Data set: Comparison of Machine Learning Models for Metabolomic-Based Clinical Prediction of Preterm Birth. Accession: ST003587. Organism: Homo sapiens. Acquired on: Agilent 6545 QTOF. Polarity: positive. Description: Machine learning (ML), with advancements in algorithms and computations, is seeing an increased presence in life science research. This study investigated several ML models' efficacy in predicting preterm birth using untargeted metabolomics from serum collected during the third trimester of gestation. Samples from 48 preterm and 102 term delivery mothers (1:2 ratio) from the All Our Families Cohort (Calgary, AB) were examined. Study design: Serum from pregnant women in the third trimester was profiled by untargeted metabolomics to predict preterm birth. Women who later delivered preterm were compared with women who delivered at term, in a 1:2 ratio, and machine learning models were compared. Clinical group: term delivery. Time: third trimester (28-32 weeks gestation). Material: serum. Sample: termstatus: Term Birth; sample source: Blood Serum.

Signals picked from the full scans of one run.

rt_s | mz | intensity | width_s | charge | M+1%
6 | 117.935 | 3.1e2 | 3 | - | -
7 | 64.015 | 4.3e2 | 6 | - | -
9 | 114.967 | 3.0e2 | 4 | - | -
11 | 183.987 | 4.3e2 | 18 | - | -
11 | 73.945 | 3.4e2 | 5 | - | -
13 | 236.938 | 3.5e2 | 13 | - | -
14 | 114.966 | 3.4e2 | 15 | - | -
15 | 103.955 | 3.1e2 | 10 | - | -
21 | 64.016 | 3.5e2 | 25 | - | -
24 | 88.953 | 4.4e2 | 19 | - | -
25 | 143.959 | 3.9e2 | 8 | - | -
26 | 194.935 | 3.2e2 | 9 | - | -
26 | 173.031 | 3.1e2 | 3 | - | -
33 | 223.988 | 3.3e2 | 5 | - | -
35 | 188.919 | 3.7e2 | 9 | - | -
35 | 156.966 | 3.4e2 | 17 | - | -
36 | 143.959 | 3.3e2 | 4 | - | -
38 | 91.007 | 4.7e2 | 7 | - | -
41 | 183.988 | 3.1e2 | 9 | - | -
41 | 159.964 | 3.1e2 | 4 | - | -
42 | 88.952 | 3.9e2 | 14 | - | -
42 | 194.935 | 3.5e2 | 7 | - | -
43 | 114.966 | 3.3e2 | 15 | - | -
43 | 156.965 | 3.1e2 | 3 | - | -
44 | 82.014 | 5.1e2 | 3 | - | -
45 | 68.982 | 8.8e2 | 3 | - | -
45 | 149.953 | 5.6e2 | 2 | - | -
45 | 161.029 | 4.9e2 | 2 | - | -
45 | 92.015 | 3.7e2 | 1 | - | -
46 | 126.999 | 1.6e3 | 3 | - | -
46 | 168.025 | 1.2e3 | 3 | - | -
46 | 157.083 | 1.2e3 | 28 | - | -
46 | 74.033 | 9.9e2 | 3 | - | -
46 | 74.531 | 5.2e2 | 3 | - | -
46 | 223.988 | 4.7e2 | 8 | - | -
46 | 151.950 | 3.8e2 | 2 | - | -
46 | 66.019 | 8.7e2 | 4 | - | -
46 | 133.097 | 8.9e2 | 2 | - | -
46 | 133.134 | 7.6e2 | 4 | - | -
46 | 116.070 | 7.6e2 | 2 | - | -
46 | 161.164 | 7.2e2 | 6 | - | -
46 | 309.165 | 5.7e2 | 1 | - | -
47 | 147.149 | 1.2e3 | 5 | - | -
47 | 64.016 | 3.7e2 | 4 | - | -
47 | 224.127 | 3.1e2 | 2 | - | -
47 | 204.956 | 6.4e2 | 2 | - | -
47 | 310.186 | 4.2e2 | 1 | - | -
47 | 163.144 | 3.8e2 | 4 | - | -
47 | 169.094 | 1.0e3 | 4 | - | -
47 | 243.941 | 8.8e2 | 3 | - | -
47 | 272.944 | 7.9e2 | 2 | - | -
47 | 156.077 | 7.2e2 | 4 | - | -
47 | 220.934 | 6.6e2 | 2 | - | -
47 | 340.930 | 4.1e2 | 1 | - | -
47 | 304.894 | 3.6e2 | 2 | - | -
48 | 288.921 | 7.0e2 | 3 | - | -
48 | 311.929 | 3.0e2 | 2 | - | -
48 | 379.915 | 3.0e2 | 1 | - | -
48 | 327.050 | 1.0e3 | 3 | - | -
48 | 212.040 | 6.1e2 | 4 | - | -
48 | 447.901 | 4.3e2 | 3 | - | -
48 | 472.900 | 3.7e2 | 2 | - | -
48 | 177.061 | 4.1e2 | 3 | - | -
48 | 259.064 | 3.9e2 | 3 | - | -
48 | 156.042 | 3.5e2 | 2 | - | -
49 | 189.160 | 1.6e3 | 4 | - | -
49 | 608.872 | 7.5e2 | 4 | - | -
49 | 161.129 | 5.7e2 | 5 | - | -
49 | 540.887 | 4.2e2 | 3 | - | -
49 | 205.154 | 3.2e2 | 2 | - | -
49 | 287.069 | 8.1e2 | 4 | - | -
49 | 744.845 | 7.2e2 | 3 | - | -
49 | 676.858 | 6.5e2 | 4 | - | -
49 | 355.056 | 6.4e2 | 4 | - | -
49 | 235.056 | 5.1e2 | 3 | - | -
49 | 179.090 | 3.5e2 | 2 | - | -
50 | 600.881 | 9.0e2 | 3 | - | -
50 | 244.924 | 3.9e2 | 3 | - | -
50 | 880.818 | 3.4e2 | 3 | - | -
50 | 668.868 | 1.5e3 | 3 | - | -
50 | 804.842 | 1.2e3 | 3 | - | -
50 | 872.829 | 8.7e2 | 3 | - | -
50 | 940.815 | 7.0e2 | 3 | - | -
50 | 650.847 | 5.9e2 | 3 | - | -
50 | 710.847 | 4.9e2 | 3 | - | -
50 | 812.831 | 4.8e2 | 2 | - | -
50 | 642.861 | 3.9e2 | 2 | - | -
50 | 771.350 | 3.9e2 | 1 | - | -
50 | 736.855 | 1.8e3 | 3 | - | -
50 | 446.886 | 1.8e3 | 4 | - | -
50 | 378.899 | 1.4e3 | 4 | - | -
50 | 514.873 | 8.0e2 | 3 | - | -
50 | 582.860 | 7.2e2 | 3 | - | -
50 | 718.835 | 6.9e2 | 3 | - | -
50 | 106.951 | 6.2e2 | 4 | - | -
50 | 786.823 | 5.8e2 | 3 | - | -
50 | 854.809 | 4.6e2 | 2 | - | -
50 | 778.834 | 4.4e2 | 2 | - | -
50 | 737.358 | 3.9e2 | 2 | - | -
50 | 846.822 | 3.7e2 | 2 | - | -
50 | 703.362 | 3.4e2 | 2 | - | -
50 | 948.804 | 3.4e2 | 2 | - | -
51 | 476.184 | 1.1e3 | 1 | - | -
51 | 364.052 | 9.4e2 | 2 | - | -
51 | 198.974 | 5.1e2 | 3 | - | -
51 | 552.040 | 1.6e3 | 2 | - | -
51 | 310.912 | 8.2e2 | 4 | - | -
51 | 620.027 | 7.2e2 | 2 | - | -
51 | 302.073 | 4.9e2 | 2 | - | -
51 | 688.013 | 3.6e2 | 2 | - | -
51 | 692.832 | 1.7e3 | 2 | - | -
51 | 828.807 | 1.2e3 | 2 | - | -
51 | 896.793 | 6.7e2 | 1 | - | -
51 | 964.779 | 4.9e2 | 1 | - | -
52 | 760.820 | 1.5e3 | 2 | - | -
52 | 558.856 | 5.3e2 | 1 | - | -
52 | 626.843 | 4.7e2 | 1 | - | -
52 | 422.881 | 1.0e3 | 2 | - | -
52 | 354.893 | 8.8e2 | 2 | - | -
52 | 490.868 | 7.9e2 | 2 | - | -
52 | 269.993 | 5.6e2 | 1 | - | -
52 | 234.894 | 3.6e2 | 1 | - | -
52 | 120.003 | 3.6e2 | 1 | - | -
52 | 134.019 | 1.3e3 | 2 | - | -
52 | 410.854 | 1.3e3 | 1 | - | -
52 | 232.896 | 1.2e3 | 2 | - | -
52 | 284.909 | 1.1e3 | 2 | - | -
52 | 546.829 | 1.0e3 | 1 | - | -
52 | 478.842 | 9.7e2 | 1 | - | -
52 | 412.852 | 9.6e2 | 1 | - | -
52 | 614.816 | 8.1e2 | 1 | - | -
52 | 150.014 | 3.1e2 | 1 | - | -
53 | 406.037 | 1.2e3 | 2 | - | -
53 | 225.034 | 7.7e2 | 1 | - | -
53 | 474.023 | 6.8e2 | 1 | - | -
53 | 274.880 | 6.7e2 | 1 | - | -
53 | 317.157 | 1.8e3 | 1 | - | -
53 | 208.890 | 1.3e3 | 1 | - | -
53 | 164.029 | 7.6e2 | 3 | - | -
53 | 219.027 | 1.1e3 | 5 | - | -
53 | 96.922 | 8.1e2 | 4 | - | -
54 | 396.008 | 1.3e3 | 5 | - | -
54 | 138.906 | 5.6e2 | 3 | - | -
54 | 490.651 | 4.9e2 | 2 | - | -
54 | 513.921 | 3.9e2 | 3 | - | -
54 | 488.653 | 3.5e2 | 2 | - | -
54 | 372.736 | 8.5e2 | 3 | - | -
54 | 316.775 | 5.9e2 | 3 | - | -
54 | 193.154 | 1.2e3 | 2 | - | -
54 | 60.080 | 4.6e2 | 5 | - | -
54 | 88.075 | 3.0e2 | 3 | - | -
55 | 129.102 | 1.3e3 | 2 | - | -
55 | 314.778 | 9.9e2 | 3 | - | -
55 | 106.086 | 8.7e2 | 3 | - | -
55 | 374.734 | 8.1e2 | 3 | - | -
55 | 432.692 | 7.6e2 | 3 | - | -
55 | 430.695 | 6.7e2 | 3 | - | -
55 | 376.927 | 6.1e2 | 4 | - | -
55 | 312.781 | 5.4e2 | 3 | - | -
55 | 496.839 | 4.2e2 | 2 | - | -
55 | 370.739 | 3.9e2 | 2 | - | -
55 | 434.689 | 3.4e2 | 2 | - | -
55 | 254.823 | 1.5e3 | 3 | - | -
55 | 196.865 | 1.3e3 | 4 | - | -
55 | 198.862 | 1.0e3 | 4 | - | -
55 | 258.817 | 9.9e2 | 3 | - | -
55 | 152.023 | 7.4e2 | 3 | - | -
55 | 60.056 | 6.6e2 | 5 | - | -
55 | 378.924 | 5.9e2 | 5 | - | -
55 | 177.134 | 5.8e2 | 6 | - | -
55 | 494.841 | 4.7e2 | 3 | - | -
55 | 249.155 | 3.7e2 | 2 | - | -
55 | 173.114 | 3.6e2 | 2 | - | -
55 | 168.077 | 3.3e2 | 2 | - | -
55 | 376.730 | 3.1e2 | 2 | - | -
55 | 318.969 | 1.1e3 | 4 | - | -
55 | 82.944 | 1.0e3 | 5 | - | -
55 | 156.042 | 8.4e2 | 3 | - | -
55 | 398.005 | 7.9e2 | 4 | - | -
55 | 455.964 | 6.6e2 | 4 | - | -
55 | 316.110 | 5.4e2 | 6 | - | -
55 | 150.112 | 4.4e2 | 9 | - | -
55 | 194.102 | 3.8e2 | 2 | - | -
56 | 160.036 | 8.8e2 | 3 | - | -
56 | 154.059 | 8.6e2 | 2 | - | -
56 | 320.966 | 7.3e2 | 4 | - | -
56 | 231.043 | 5.2e2 | 2 | - | -
56 | 263.008 | 4.4e2 | 4 | - | -
56 | 237.051 | 1.5e3 | 3 | - | -
56 | 261.012 | 1.4e3 | 5 | - | -
56 | 170.079 | 1.2e3 | 8 | - | -
56 | 139.087 | 7.6e2 | 3 | - | -
56 | 233.080 | 4.1e2 | 1 | - | -
56 | 279.142 | 4.0e2 | 1 | - | -
56 | 236.055 | 3.9e2 | 2 | - | -
56 | 169.058 | 1.1e3 | 8 | - | -
56 | 305.206 | 7.1e2 | 3 | - | -
57 | 247.201 | 1.6e3 | 3 | - | -
57 | 74.097 | 1.5e3 | 3 | - | -
57 | 275.171 | 1.1e3 | 3 | - | -
57 | 309.177 | 5.3e2 | 2 | - | -
57 | 287.195 | 1.8e3 | 3 | - | -
57 | 235.201 | 3.8e2 | 2 | - | -
58 | 218.155 | 9.5e2 | 3 | - | -
58 | 93.055 | 5.0e2 | 13 | - | -
58 | 227.188 | 3.0e2 | 2 | - | -
58 | 168.077 | 4.3e2 | 6 | - | -
58 | 140.105 | 4.2e2 | 4 | - | -
58 | 130.050 | 1.5e3 | 8 | - | -
59 | 120.066 | 1.7e3 | 7 | - | -
59 | 153.102 | 1.2e3 | 3 | - | -
59 | 143.118 | 1.1e3 | 3 | - | -
59 | 99.092 | 5.0e2 | 3 | - | -
59 | 332.167 | 4.1e2 | 2 | - | -
59 | 116.107 | 1.7e3 | 3 | - | -
59 | 174.149 | 1.4e3 | 3 | - | -
59 | 188.128 | 1.2e3 | 5 | - | -
59 | 203.143 | 1.1e3 | 3 | - | -
59 | 142.048 | 1.1e3 | 7 | - | -
59 | 176.128 | 1.0e3 | 7 | - | -
59 | 178.086 | 7.4e2 | 5 | - | -
59 | 217.156 | 4.6e2 | 5 | - | -
59 | 270.957 | 4.3e2 | 3 | - | -
59 | 346.121 | 4.1e2 | 4 | - | -
59 | 176.101 | 4.0e2 | 5 | - | -
59 | 299.146 | 3.9e2 | 2 | - | -
59 | 278.159 | 3.7e2 | 6 | - | -
59 | 210.074 | 3.5e2 | 6 | - | -
59 | 194.101 | 3.4e2 | 4 | - | -
59 | 184.072 | 3.0e2 | 4 | - | -
59 | 114.091 | 1.5e3 | 6 | - | -
59 | 158.154 | 1.4e3 | 3 | - | -
59 | 230.063 | 1.1e3 | 7 | - | -
59 | 110.071 | 8.5e2 | 7 | - | -
59 | 302.128 | 8.0e2 | 4 | - | -
59 | 86.097 | 7.5e2 | 3 | - | -
59 | 251.196 | 7.2e2 | 2 | - | -
59 | 156.100 | 7.1e2 | 3 | - | -
59 | 148.060 | 6.9e2 | 6 | - | -
59 | 123.092 | 6.8e2 | 8 | - | -
59 | 130.122 | 6.8e2 | 4 | - | -
59 | 222.134 | 6.0e2 | 4 | - | -
59 | 249.095 | 5.9e2 | 7 | - | -
59 | 282.119 | 5.9e2 | 5 | - | -
59 | 311.195 | 5.0e2 | 4 | - | -
59 | 215.139 | 3.7e2 | 5 | - | -
59 | 180.101 | 3.7e2 | 2 | - | -
59 | 198.112 | 3.5e2 | 3 | - | -
60 | 291.068 | 1.1e3 | 5 | - | -
60 | 146.092 | 9.5e2 | 5 | - | -
60 | 128.071 | 8.4e2 | 8 | - | -
60 | 184.107 | 7.0e2 | 3 | - | -
60 | 148.133 | 6.9e2 | 3 | - | -
60 | 308.133 | 6.8e2 | 6 | - | -
60 | 142.086 | 4.9e2 | 6 | - | -
60 | 211.108 | 3.5e2 | 2 | - | -
60 | 155.117 | 3.1e2 | 2 | - | -
60 | 281.142 | 3.0e2 | 2 | - | -
60 | 216.097 | 1.2e3 | 11 | - | -
60 | 262.128 | 9.5e2 | 6 | - | -
60 | 204.123 | 7.6e2 | 6 | - | -
60 | 191.078 | 7.3e2 | 8 | - | -
60 | 205.048 | 6.8e2 | 6 | - | -
60 | 263.110 | 4.8e2 | 5 | - | -
60 | 234.098 | 3.7e2 | 4 | - | -
60 | 232.085 | 3.4e2 | 6 | - | -
60 | 245.074 | 3.1e2 | 4 | - | -
60 | 219.084 | 1.7e3 | 7 | - | -
60 | 190.107 | 8.5e2 | 8 | - | -
60 | 102.092 | 6.9e2 | 8 | - | -
60 | 240.084 | 6.3e2 | 7 | - | -
60 | 90.055 | 6.1e2 | 9 | - | -
60 | 187.109 | 6.1e2 | 6 | - | -
60 | 129.066 | 5.6e2 | 7 | - | -
60 | 305.120 | 4.9e2 | 6 | - | -
60 | 337.146 | 4.8e2 | 5 | - | -
60 | 164.092 | 4.7e2 | 9 | - | -
60 | 219.047 | 3.9e2 | 7 | - | -
60 | 208.094 | 3.9e2 | 4 | - | -
60 | 98.097 | 3.8e2 | 6 | - | -
61 | 229.118 | 1.2e3 | 8 | - | -
61 | 104.071 | 5.7e2 | 10 | - | -
61 | 249.037 | 4.1e2 | 7 | - | -
61 | 244.079 | 3.8e2 | 5 | - | -
61 | 126.055 | 1.4e3 | 10 | - | -
61 | 202.082 | 6.0e2 | 8 | - | -
61 | 120.091 | 3.9e2 | 6 | - | -
61 | 241.154 | 3.8e2 | 4 | - | -
61 | 70.065 | 1.1e3 | 6 | - | -
61 | 213.123 | 7.1e2 | 7 | - | -
61 | 299.196 | 3.8e2 | 3 | - | -
61 | 162.076 | 3.8e2 | 8 | - | -
61 | 211.068 | 3.6e2 | 5 | - | -
62 | 188.092 | 1.0e3 | 7 | - | -
62 | 139.050 | 5.4e2 | 9 | - | -
62 | 247.078 | 5.2e2 | 9 | - | -
62 | 208.154 | 4.5e2 | 9 | - | -
62 | 284.169 | 4.0e2 | 6 | - | -
62 | 131.089 | 9.8e2 | 6 | - | -
62 | 172.097 | 7.9e2 | 8 | - | -
62 | 206.102 | 3.8e2 | 7 | - | -
62 | 165.063 | 3.1e2 | 3 | - | -
62 | 200.091 | 3.0e2 | 3 | - | -
62 | 173.042 | 1.5e3 | 9 | - | -
62 | 194.556 | 5.6e2 | 13 | - | -
62 | 158.091 | 5.2e2 | 6 | - | -
62 | 278.123 | 3.4e2 | 3 | - | -
63 | 192.087 | 1.2e3 | 8 | - | -
63 | 217.120 | 8.2e2 | 8 | - | -
63 | 172.041 | 6.0e2 | 10 | - | -
63 | 176.093 | 4.2e2 | 7 | - | -
63 | 204.086 | 3.9e2 | 7 | - | -
63 | 289.090 | 3.3e2 | 3 | - | -
63 | 156.063 | 1.7e3 | 8 | - | -
63 | 194.118 | 4.8e2 | 8 | - | -
63 | 232.117 | 4.6e2 | 9 | - | -
63 | 261.094 | 4.1e2 | 5 | - | -
63 | 200.052 | 3.7e2 | 7 | - | -
63 | 134.027 | 1.1e3 | 8 | - | -
63 | 202.108 | 6.4e2 | 9 | - | -
63 | 325.131 | 4.9e2 | 6 | - | -
63 | 172.059 | 4.4e2 | 14 | - | -
64 | 158.043 | 9.1e2 | 7 | - | -
64 | 174.112 | 7.1e2 | 11 | - | -
64 | 226.068 | 4.0e2 | 8 | - | -
64 | 140.032 | 1.1e3 | 5 | - | -
64 | 159.063 | 4.4e2 | 9 | - | -
65 | 133.032 | 1.2e3 | 6 | - | -
65 | 102.055 | 6.2e2 | 9 | - | -
65 | 231.047 | 3.9e2 | 9 | - | -
65 | 201.074 | 3.6e2 | 8 | - | -
65 | 151.061 | 3.8e2 | 6 | - | -
65 | 188.059 | 3.2e2 | 4 | - | -
66 | 220.118 | 1.0e3 | 6 | - | -
66 | 166.978 | 6.0e2 | 7 | - | -
66 | 98.984 | 7.7e2 | 14 | - | -
66 | 202.061 | 4.7e2 | 5 | - | -
66 | 260.029 | 4.5e2 | 10 | - | -
66 | 226.933 | 4.3e2 | 5 | - | -
66 | 137.046 | 6.0e2 | 10 | - | -
67 | 133.927 | 6.5e2 | 10 | - | -
67 | 184.949 | 5.4e2 | 10 | - | -
67 | 224.936 | 5.6e2 | 7 | - | -
67 | 170.041 | 5.6e2 | 12 | - | -
67 | 223.048 | 1.2e3 | 9 | - | -
67 | 182.951 | 1.2e3 | 10 | - | -
67 | 100.076 | 8.5e2 | 6 | - | -
67 | 120.014 | 6.9e2 | 6 | - | -
67 | 215.052 | 4.2e2 | 6 | - | -
68 | 238.013 | 1.4e3 | 7 | - | -
68 | 156.036 | 1.2e3 | 11 | - | -
68 | 143.031 | 6.0e2 | 4 | - | -
68 | 172.956 | 7.8e2 | 8 | - | -
68 | 94.504 | 1.8e3 | 7 | - | -
68 | 94.018 | 5.2e2 | 9 | - | -
68 | 251.954 | 3.3e2 | 3 | - | -
69 | 188.000 | 1.4e3 | 8 | - | -
69 | 85.498 | 8.0e2 | 7 | - | -
69 | 88.018 | 4.2e2 | 4 | - | -
69 | 172.977 | 3.4e2 | 3 | - | -
69 | 119.036 | 3.0e2 | 3 | - | -
69 | 112.991 | 1.2e3 | 8 | - | -
69 | 81.010 | 1.0e3 | 7 | - | -
69 | 114.025 | 9.8e2 | 7 | - | -
69 | 146.974 | 3.5e2 | 3 | - | -
69 | 313.080 | 1.2e3 | 5 | - | -
69 | 104.040 | 8.9e2 | 7 | - | -
69 | 113.030 | 8.4e2 | 8 | - | -
69 | 147.031 | 7.2e2 | 7 | - | -
69 | 56.999 | 5.6e2 | 4 | - | -
69 | 126.025 | 4.1e2 | 5 | - | -
69 | 239.019 | 3.0e2 | 3 | - | -
70 | 137.019 | 9.2e2 | 6 | - | -
70 | 75.010 | 3.5e2 | 2 | - | -
70 | 215.070 | 9.2e2 | 4 | - | -
70 | 149.046 | 6.2e2 | 6 | - | -
70 | 286.044 | 1.0e3 | 6 | - | -
70 | 289.020 | 4.9e2 | 3 | - | -
70 | 191.078 | 4.3e2 | 3 | - | -
70 | 163.018 | 3.2e2 | 5 | - | -
71 | 111.020 | 4.9e2 | 14 | - | -
71 | 169.990 | 3.4e2 | 6 | - | -
71 | 191.972 | 6.8e2 | 6 | - | -
71 | 125.018 | 3.5e2 | 4 | - | -
71 | 249.093 | 3.4e2 | 4 | - | -
72 | 193.997 | 1.8e3 | 6 | - | -
72 | 158.962 | 1.3e3 | 4 | - | -
72 | 136.048 | 6.5e2 | 3 | - | -
72 | 81.521 | 5.2e2 | 5 | - | -
72 | 235.078 | 3.3e2 | 1 | - | -
72 | 132.004 | 1.3e3 | 5 | - | -
72 | 162.050 | 4.3e2 | 2 | - | -
72 | 248.079 | 3.6e2 | 4 | - | -
72 | 156.063 | 1.7e3 | 3 | - | -
72 | 230.064 | 1.4e3 | 3 | - | -
72 | 214.141 | 5.2e2 | 5 | - | -
72 | 208.069 | 5.1e2 | 2 | - | -
73 | 194.618 | 1.6e3 | 2 | 2 | 22
73 | 196.042 | 6.9e2 | 4 | - | -
73 | 189.124 | 6.2e2 | 3 | - | -
